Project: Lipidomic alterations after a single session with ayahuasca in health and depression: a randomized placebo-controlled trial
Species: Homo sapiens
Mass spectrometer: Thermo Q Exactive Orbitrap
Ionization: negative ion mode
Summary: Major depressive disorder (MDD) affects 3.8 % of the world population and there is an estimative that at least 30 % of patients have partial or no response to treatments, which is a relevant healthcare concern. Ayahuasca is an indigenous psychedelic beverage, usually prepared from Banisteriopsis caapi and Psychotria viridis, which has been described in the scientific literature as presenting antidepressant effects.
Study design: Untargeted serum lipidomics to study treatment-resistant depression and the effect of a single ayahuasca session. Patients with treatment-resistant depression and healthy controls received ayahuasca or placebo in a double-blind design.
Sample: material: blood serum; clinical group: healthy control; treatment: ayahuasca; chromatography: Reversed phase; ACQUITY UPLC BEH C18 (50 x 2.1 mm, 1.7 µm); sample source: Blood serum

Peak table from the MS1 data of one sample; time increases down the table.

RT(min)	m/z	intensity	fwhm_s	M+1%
5.43	117.0557	9.9e4	9	-
5.43	118.0411	9.8e4	107	-
5.43	172.1061	9.4e4	8	-
5.43	433.2080	9.2e4	18	-
5.43	430.9909	9.1e4	4	-
5.43	413.2204	8.9e4	32	-
5.43	327.2541	8.7e4	39	-
5.43	343.1762	8.4e4	22	-
5.43	178.0443	7.8e4	8	-
5.44	591.2799	3.0e5	6	-
5.44	513.3023	3.0e5	6	44
5.44	389.4939	2.4e5	7	-
5.44	592.2817	2.2e5	3	-
5.44	593.2770	2.0e5	6	-
5.44	445.2575	1.8e5	7	-
5.44	213.0257	1.7e5	14	-
5.44	531.2839	1.6e5	7	-
5.44	273.1345	1.4e5	10	-
5.44	271.2281	1.4e5	18	-
5.44	483.2627	1.4e5	7	-
5.44	369.3010	1.3e5	8	-
5.44	585.5099	1.3e5	4	-
5.44	298.1562	1.1e5	4	-
5.44	613.5414	1.1e5	4	-
5.44	186.1135	1.1e5	25	-
5.44	357.1922	1.1e5	12	-
5.44	407.2652	1.0e5	35	-
5.44	274.9622	9.3e4	32	-
5.44	431.0299	9.3e4	4	-
5.44	341.1963	9.1e4	19	-
5.44	259.1189	8.4e4	29	-
5.44	285.2073	8.2e4	125	-
5.44	111.0200	8.0e4	44	-
5.44	188.9718	8.0e4	19	-
5.44	257.1033	7.8e4	8	-
5.44	639.2643	7.1e4	7	-
5.46	390.3144	3.8e5	4	24
5.46	217.0131	3.0e5	21	-
5.46	141.0225	2.6e5	25	-
5.46	494.3412	1.3e5	18	-
5.46	453.2888	1.2e5	20	-
5.46	157.0505	1.2e5	9	-
5.46	173.0455	1.1e5	10	-
5.46	317.1605	1.1e5	50	-
5.46	241.1446	1.1e5	50	-
5.46	221.9994	1.0e5	146	-
5.46	227.1290	9.9e4	108	-
5.46	387.2025	9.8e4	24	-
5.46	490.8732	9.5e4	30	-
5.46	313.1651	9.4e4	71	-
5.46	336.9516	9.2e4	7	-
5.46	245.1031	9.1e4	13	-
5.46	168.0302	8.9e4	66	-
5.46	176.9810	8.9e4	26	-
5.46	301.1656	8.3e4	18	-
5.46	289.1295	8.3e4	7	-
5.46	167.0714	8.0e4	10	-
5.46	445.2433	8.0e4	24	-
5.46	552.3305	7.7e4	10	-
5.47	392.2653	2.5e5	5	36
5.47	265.1480	2.4e5	7	-
5.47	312.1720	2.4e5	13	-
5.47	510.3285	1.5e5	9	-
5.47	318.0368	1.4e5	13	-
5.47	283.1916	1.2e5	10	-
5.47	372.2752	1.1e5	4	-
5.47	344.9989	1.0e5	60	-
5.47	139.0071	9.2e4	43	-
5.47	231.0873	8.9e4	37	-
5.47	415.2336	8.5e4	27	-
5.47	194.9281	8.5e4	26	-
5.47	431.2287	7.7e4	3	-
5.48	280.9741	3.4e5	9	-
5.48	389.0783	1.3e5	8	-
5.48	299.1864	7.4e4	10	-
5.48	129.0194	7.1e4	11	-
5.49	132.8679	2.6e5	28	-
5.49	217.0888	1.5e5	16	-
5.49	141.0612	1.3e5	23	-
5.49	155.1077	1.1e5	56	-
5.49	201.0305	9.9e4	4	-
5.49	430.8359	9.7e4	8	-
5.51	378.9852	9.5e4	19	-
5.51	301.1293	8.8e4	23	-
5.52	213.0771	7.9e4	9	-
5.52	189.0074	7.6e4	18	-
5.53	257.2396	9.6e4	91	-
5.53	345.1555	8.9e4	29	-
5.54	217.0138	2.7e5	13	-
5.54	842.5919	7.2e4	8	-
5.55	141.0222	2.4e5	14	-
5.55	146.9597	1.2e5	6	-
5.55	230.0281	7.2e4	17	-
5.55	215.1652	7.2e4	13	-
5.57	375.1658	8.3e4	7	-
5.58	364.9282	9.5e4	36	-
5.60	660.3496	1.4e5	10	-
5.60	117.0558	7.3e4	24	-
5.61	467.2862	2.4e5	71	-
5.61	391.3158	8.8e4	9	-
5.63	129.0194	8.9e4	37	-
5.63	522.2384	7.7e4	7	-
5.63	161.0455	7.6e4	30	-
5.63	251.1483	7.5e4	4	-
5.64	141.0225	2.4e5	28	-
5.64	216.9886	1.3e5	14	-
5.64	336.8938	7.8e4	7	-
5.65	216.9944	2.9e5	53	-
5.65	290.9061	7.8e4	16	-
5.66	396.9827	1.1e5	40	-
5.66	465.2798	1.1e5	14	-
5.68	194.9281	9.0e4	93	-
5.68	246.9941	8.2e4	12	-
5.68	157.0356	8.1e4	15	-
5.68	298.2469	7.6e4	10	-
5.68	412.9504	7.4e4	23	-
5.69	431.2286	9.0e4	10	-
5.69	371.1708	7.1e4	7	-
5.70	442.8666	1.2e5	26	-
5.70	332.8837	9.2e4	4	-
5.70	111.0200	7.8e4	10	-
5.71	336.9518	7.5e4	24	-
5.72	415.3065	1.7e5	7	-
5.72	347.8784	8.3e4	10	-
5.74	204.0264	9.4e4	152	-
5.74	189.9796	7.8e4	14	-
5.75	146.9599	1.5e5	24	-
5.75	140.9129	1.1e5	29	-
5.75	149.0607	8.7e4	28	-
5.75	543.2296	7.4e4	15	-
5.76	141.0627	1.1e5	12	-
5.77	289.9087	1.1e5	58	-
5.79	360.1928	1.5e5	4	-
5.79	218.9633	7.5e4	17	-
5.80	255.9606	8.4e4	16	-
5.80	415.2337	7.9e4	10	-
5.81	268.9014	2.2e5	155	-
5.81	689.5576	2.0e5	7	70
5.81	424.8563	9.7e4	28	-
5.81	465.3348	8.9e4	7	-
5.81	183.0331	8.0e4	18	-
5.81	469.3111	7.6e4	7	-
5.81	229.0446	7.2e4	22	-
5.82	141.0114	2.3e5	10	-
5.82	421.2993	2.0e5	6	-
5.82	216.9187	1.4e5	14	-
5.82	447.2707	1.4e5	5	-
5.82	140.9723	1.3e5	40	-
5.82	523.2563	1.3e5	5	-
5.82	136.8631	1.0e5	49	-
5.82	140.9863	9.1e4	59	-
5.82	142.9098	8.4e4	31	-
5.82	479.3224	8.1e4	8	-
5.82	127.9965	7.5e4	15	-
5.84	141.0117	2.2e5	4	-
5.84	300.2626	8.3e4	57	-
5.84	301.1658	7.4e4	19	-
5.85	216.9920	3.4e5	164	-
5.85	469.8853	1.5e5	36	-
5.85	125.9002	1.0e5	13	-
5.85	237.9506	9.8e4	68	-
5.85	229.1443	8.4e4	99	-
5.85	175.0975	8.4e4	72	-
5.86	217.0140	2.8e5	4	-
5.86	225.1133	8.8e4	59	-
5.86	351.2518	8.0e4	8	-
5.86	257.1031	7.9e4	40	-
5.86	445.2435	7.4e4	9	-
5.87	375.2935	1.2e5	21	-
5.87	430.8355	1.1e5	18	-
5.87	313.1653	1.1e5	18	-
5.87	259.1189	8.2e4	63	-
5.87	251.1482	8.0e4	29	-
5.87	149.0094	7.9e4	26	-
5.87	230.0280	7.7e4	38	-
5.90	490.8729	8.2e4	12	-
5.90	217.0206	8.0e4	10	-
5.91	216.9162	1.3e5	19	-
5.91	176.9810	1.1e5	32	-
5.91	245.1031	9.3e4	7	-
5.91	111.0200	8.4e4	17	-
5.92	275.0263	8.8e4	52	-
5.92	522.2389	8.5e4	17	-
5.92	347.8783	7.5e4	10	-
5.93	286.9509	7.4e4	22	-
5.95	163.0400	9.5e4	35	-
5.95	391.3058	8.9e4	15	-
5.95	141.0629	8.4e4	6	-
5.96	147.9630	1.7e5	117	-
5.96	233.9786	8.6e4	18	-
5.97	146.9605	1.3e5	25	-
5.97	236.9531	1.1e5	131	-
5.97	246.9942	9.0e4	61	-
5.97	531.2831	8.0e4	8	-
5.97	197.0204	7.7e4	13	-
5.97	375.1662	7.5e4	24	-
5.99	300.0808	9.2e4	34	-
6.01	217.0134	2.6e5	15	-
6.02	141.0220	2.3e5	66	-
6.02	142.0121	8.8e4	66	-
